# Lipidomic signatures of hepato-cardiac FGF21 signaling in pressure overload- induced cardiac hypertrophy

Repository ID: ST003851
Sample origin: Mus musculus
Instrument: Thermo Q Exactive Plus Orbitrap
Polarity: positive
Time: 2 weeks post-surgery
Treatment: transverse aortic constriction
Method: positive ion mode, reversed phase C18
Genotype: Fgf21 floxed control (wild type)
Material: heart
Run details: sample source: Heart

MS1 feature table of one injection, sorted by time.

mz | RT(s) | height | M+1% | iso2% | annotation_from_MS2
855.6849 | 888 | 1.0e7 | 54 | - |
854.6825 | 888 | 9.8e6 | - | - |
467.3145 | 888 | 9.8e6 | - | - |
399.2519 | 888 | 9.7e6 | - | - |
535.3773 | 888 | 9.6e6 | 34 | - |
645.4873 | 888 | 9.5e6 | 46 | - |
713.5497 | 888 | 9.4e6 | - | - |
603.4396 | 888 | 8.9e6 | - | - |
896.7475 | 888 | 7.1e6 | 59 | 23 |
441.2988 | 888 | 6.8e6 | - | - |
882.7319 | 888 | 6.6e6 | 69 | 25 |
840.6672 | 888 | 6.6e6 | 36 | - |
577.4241 | 888 | 6.1e6 | - | - |
455.3144 | 888 | 5.7e6 | - | - |
509.3615 | 888 | 5.6e6 | - | - |
868.7159 | 888 | 4.7e6 | 69 | 23 |
671.5025 | 888 | 4.4e6 | 50 | - |
237.1115 | 888 | 4.4e6 | - | - | C13H17O4+
1464.9875 | 888 | 4.3e6 | 91 | - |
597.4876 | 888 | 3.6e6 | 42 | - |
331.1894 | 888 | 3.3e6 | - | - | C20H27O4+
177.1634 | 888 | 2.7e6 | - | - |
1447.9606 | 888 | 2.5e6 | 83 | - |
854.7000 | 889 | 3.5e7 | 59 | 18 |
839.6645 | 889 | 6.9e6 | - | - |
853.6800 | 889 | 5.8e6 | - | - |
647.5032 | 891 | 6.5e7 | 48 | 11 |
1497.9766 | 891 | 1.1e7 | 63 | 19 |
664.6593 | 894 | 3.1e6 | - | - | Cer 43:1;O2, C43H85NO3 [M+H]+
623.5028 | 896 | 9.9e6 | 45 | - |
1491.0024 | 896 | 8.4e6 | 89 | - |
1473.9741 | 896 | 5.3e6 | 90 | - |
573.4872 | 898 | 6.5e6 | 42 | - |
1440.9881 | 898 | 6.4e6 | 90 | 42 |
1423.9613 | 898 | 4.1e6 | 86 | 45 |
966.7524 | 898 | 3.6e6 | 66 | - | TG 60:13, C63H96O6 [M+NH4]+
599.5026 | 900 | 3.5e8 | 43 | - |
1467.0030 | 900 | 1.7e8 | 90 | 43 |
1449.9771 | 900 | 1.0e8 | 89 | 42 |
602.5093 | 900 | 4.2e6 | - | - |
617.5116 | 900 | 3.2e6 | 44 | - |
337.2724 | 900 | 2.8e6 | 23 | - |
1042.7833 | 900 | 2.1e6 | 74 | - |
1471.9560 | 900 | 2.1e6 | 87 | - |
916.7370 | 902 | 2.6e6 | 64 | 19 |
866.7222 | 902 | 2.0e6 | 59 | - |
882.7318 | 904 | 4.2e7 | 63 | - |
647.5027 | 904 | 2.9e7 | 48 | - |
625.5181 | 904 | 2.2e7 | 42 | - |
1493.0171 | 904 | 1.7e7 | 80 | - |
1475.9905 | 904 | 1.3e7 | 87 | - |
197.0804 | 904 | 2.6e6 | - | - | C10H13O4+
942.7293 | 904 | 1.8e6 | 61 | - |
992.7679 | 906 | 3.2e7 | 71 | - | TG 62:14, C65H98O6 [M+NH4]+
942.7526 | 906 | 1.2e7 | 69 | - | TG 58:11, C61H96O6 [M+NH4]+
1034.8163 | 906 | 5.3e6 | 74 | - |
1062.8463 | 906 | 4.2e6 | - | - |
816.7063 | 910 | 6.3e6 | 52 | - |
623.5023 | 910 | 4.2e6 | - | - |
573.4871 | 910 | 3.0e6 | 41 | - |
1443.0039 | 912 | 4.6e6 | 89 | 41 |
1425.9771 | 912 | 3.1e6 | 98 | 39 |
575.5027 | 912 | 3.0e6 | 41 | - |
893.7208 | 912 | 1.8e6 | - | - |
601.5165 | 914 | 1.2e8 | 39 | 8 |
1469.0188 | 914 | 9.5e7 | 88 | 42 |
1451.9926 | 914 | 6.4e7 | 87 | 42 |
994.7839 | 914 | 2.3e7 | 74 | 27 |
968.7682 | 914 | 2.0e7 | 67 | - | TG 60:12, C63H98O6 [M+NH4]+
918.7532 | 914 | 1.8e7 | 64 | - |
842.7225 | 914 | 7.2e6 | 56 | 18 | TG 50:5, C53H92O6 [M+NH4]+
994.7595 | 914 | 3.2e6 | 71 | - |
968.7440 | 914 | 2.9e6 | 75 | - |
918.7315 | 914 | 2.8e6 | - | - |
1036.8317 | 914 | 2.7e6 | 78 | - |
960.8006 | 914 | 2.5e6 | 68 | - |
1010.8165 | 914 | 2.3e6 | 78 | - |
1064.8616 | 914 | 2.3e6 | 76 | - |
868.7379 | 916 | 2.5e7 | 59 | 18 |
627.5337 | 916 | 1.7e7 | 43 | 10 |
1495.0329 | 916 | 1.3e7 | 73 | 30 |
1478.0063 | 916 | 1.2e7 | 88 | 44 |
892.7379 | 916 | 1.1e7 | 60 | - | TG 54:8, C57H94O6 [M+NH4]+
910.7846 | 916 | 4.8e6 | 63 | 18 |
894.7527 | 919 | 6.9e7 | 56 | 19 |
936.8009 | 919 | 1.2e7 | 64 | 28 |
964.8309 | 919 | 9.1e6 | 66 | 21 |
895.7376 | 919 | 8.9e6 | 53 | - |
978.8468 | 919 | 5.4e6 | 69 | - |
1020.7999 | 919 | 2.0e6 | 78 | - |
950.8153 | 919 | 1.9e6 | - | - | C61H108NO6+
944.7651 | 921 | 1.7e8 | 53 | 5 | TG 58:10, C61H98O6 [M+NH4]+
986.8157 | 921 | 1.6e7 | 69 | - |
1014.8467 | 921 | 1.2e7 | 73 | - |
1028.8625 | 921 | 7.6e6 | 77 | - |
1000.8311 | 921 | 2.5e6 | 78 | - |
987.7929 | 921 | 2.2e6 | - | - |
968.7685 | 923 | 2.9e7 | 67 | - |
994.7841 | 923 | 1.4e7 | 71 | - | TG 62:13, C65H100O6 [M+NH4]+
944.7463 | 923 | 5.2e6 | 73 | - |
950.7941 | 923 | 2.4e6 | 76 | - |
1011.8187 | 923 | 2.3e6 | 98 | - |
994.7591 | 923 | 2.1e6 | - | - |
880.7148 | 925 | 5.7e7 | 61 | 20 |
863.6910 | 925 | 3.3e7 | 64 | 22 |
197.0804 | 925 | 8.4e6 | - | - | C10H13O4+
923.7665 | 925 | 6.2e6 | 34 | - |
881.7022 | 925 | 5.2e6 | - | - |
766.6915 | 925 | 2.0e6 | - | - |
907.7287 | 925 | 2.0e6 | - | - |
601.5184 | 927 | 8.7e7 | 42 | 8 | C39H70O5 [M+H-H2O]+
1471.0343 | 927 | 4.0e7 | 88 | 41 |
1454.0079 | 927 | 2.5e7 | 84 | 38 |
792.7071 | 927 | 8.3e6 | 53 | - |
1445.0195 | 927 | 5.9e6 | 86 | 40 |
575.5028 | 927 | 5.2e6 | 39 | - | C37H67O4+
1427.9924 | 927 | 3.9e6 | 84 | 41 |
906.7538 | 927 | 3.1e6 | 63 | - | TG 55:8, C58H96O6 [M+NH4]+
882.7537 | 927 | 2.9e6 | 62 | - | C56H100NO6+
577.5187 | 927 | 2.7e6 | 37 | - |
920.7686 | 929 | 7.3e7 | 65 | 21 | TG 56:8, C59H98O6 [M+NH4]+
946.7840 | 929 | 5.8e7 | 73 | 25 |
818.7230 | 929 | 1.5e7 | 56 | 16 |
947.7654 | 929 | 8.0e6 | - | - |
962.8160 | 929 | 8.0e6 | 73 | 25 |
1480.0227 | 929 | 7.7e6 | 89 | 43 |
988.8317 | 929 | 7.0e6 | 73 | - |
990.8461 | 929 | 6.7e6 | 64 | 22 |
1016.8621 | 929 | 6.4e6 | 70 | - |
1497.0490 | 929 | 4.5e6 | 78 | 23 |
629.5501 | 929 | 4.5e6 | 46 | 10 |
1030.8756 | 929 | 4.0e6 | 66 | - |
1004.8626 | 929 | 3.5e6 | 70 | 27 |
860.7698 | 929 | 2.1e6 | 61 | - |
603.5340 | 929 | 2.1e6 | - | - |
975.8178 | 929 | 2.1e6 | - | - |
932.7692 | 929 | 1.9e6 | 69 | - |
844.7383 | 931 | 5.3e7 | 56 | 16 | TG 50:4, C53H94O6 [M+NH4]+
970.7843 | 931 | 2.7e7 | 68 | - | TG 60:11, C63H100O6 [M+NH4]+
996.7998 | 931 | 1.5e7 | 73 | - |
886.7854 | 931 | 7.0e6 | 64 | 25 |
920.7471 | 931 | 6.1e6 | 93 | 53 |
914.8145 | 931 | 5.9e6 | 66 | 21 |
970.7605 | 931 | 4.3e6 | 80 | - |
928.8317 | 931 | 3.3e6 | 67 | - |
894.7328 | 931 | 2.6e6 | - | - |
996.7749 | 931 | 2.1e6 | 60 | - |
1013.8349 | 931 | 1.8e6 | 87 | - |
912.8000 | 933 | 9.7e6 | 64 | 6 | C58H106NO6+
954.8466 | 933 | 4.7e6 | 60 | 23 |
896.7632 | 935 | 6.2e8 | 56 | 10 |
870.7535 | 935 | 9.5e7 | 58 | 18 |
966.8462 | 935 | 3.9e7 | 67 | 23 |
938.8155 | 935 | 2.9e7 | 72 | 27 |
980.8621 | 935 | 1.9e7 | 68 | - |
966.8212 | 935 | 8.5e6 | - | - |
952.8307 | 935 | 5.1e6 | 78 | - |
980.8353 | 935 | 4.5e6 | 53 | 23 |
937.7971 | 935 | 4.5e6 | - | - |
899.7574 | 935 | 4.3e6 | - | - |
901.7241 | 935 | 3.3e6 | - | - |
920.7668 | 937 | 1.9e8 | 58 | - |
946.7839 | 937 | 1.1e8 | 77 | - |
947.7662 | 937 | 3.0e7 | 39 | - |
946.7625 | 937 | 1.7e7 | - | - |
990.8470 | 937 | 1.4e7 | 65 | - |
962.8157 | 937 | 1.2e7 | 69 | - |
1016.8623 | 937 | 1.0e7 | 67 | - |
988.8315 | 937 | 8.8e6 | 75 | 20 |
1004.8627 | 937 | 6.7e6 | 63 | - |
1030.8781 | 937 | 5.5e6 | 73 | - |
972.7994 | 939 | 1.5e7 | 70 | - |
832.7387 | 939 | 3.1e6 | 56 | 16 | TG 49:3, C52H94O6 [M+NH4]+
972.7750 | 939 | 1.9e6 | 77 | - |
858.7540 | 941 | 1.8e7 | 59 | 18 | TG 51:4, C54H96O6 [M+NH4]+
577.5185 | 941 | 6.8e6 | 39 | 7 |
1447.0346 | 941 | 4.5e6 | 86 | 40 |
603.5345 | 941 | 4.1e6 | 43 | 9 |
1474.0530 | 941 | 3.2e6 | 50 | - |
900.8008 | 941 | 3.1e6 | - | - |
1430.0079 | 941 | 2.8e6 | 88 | 37 |
629.5499 | 941 | 2.7e6 | 44 | - |
1022.8154 | 941 | 2.6e6 | 72 | - |
1457.0264 | 941 | 2.2e6 | 41 | 18 |
1421.0195 | 941 | 2.0e6 | 75 | 37 |
1014.8479 | 941 | 1.8e6 | 77 | 93 |
884.7697 | 943 | 1.4e7 | 61 | 19 |
964.8304 | 943 | 1.0e7 | 75 | - |
992.8609 | 943 | 8.0e6 | 66 | - |
1006.8773 | 943 | 5.5e6 | 72 | - |
1018.8774 | 943 | 5.3e6 | 72 | - |
1032.8928 | 943 | 3.7e6 | 78 | - |
908.7698 | 943 | 2.8e6 | 60 | - | TG 55:7, C58H98O6 [M+NH4]+
882.7578 | 943 | 1.9e6 | - | - | C56H100NO6+
922.7803 | 946 | 1.3e8 | 44 | 5 | TG 56:7, C59H100O6 [M+NH4]+
948.7974 | 946 | 6.0e7 | 74 | 28 |
794.7229 | 946 | 1.4e7 | 50 | - |
949.7816 | 946 | 1.0e7 | 42 | - |
998.8152 | 946 | 4.9e6 | 74 | - | TG 62:11, C65H104O6 [M+NH4]+
768.7071 | 946 | 3.4e6 | 44 | - |
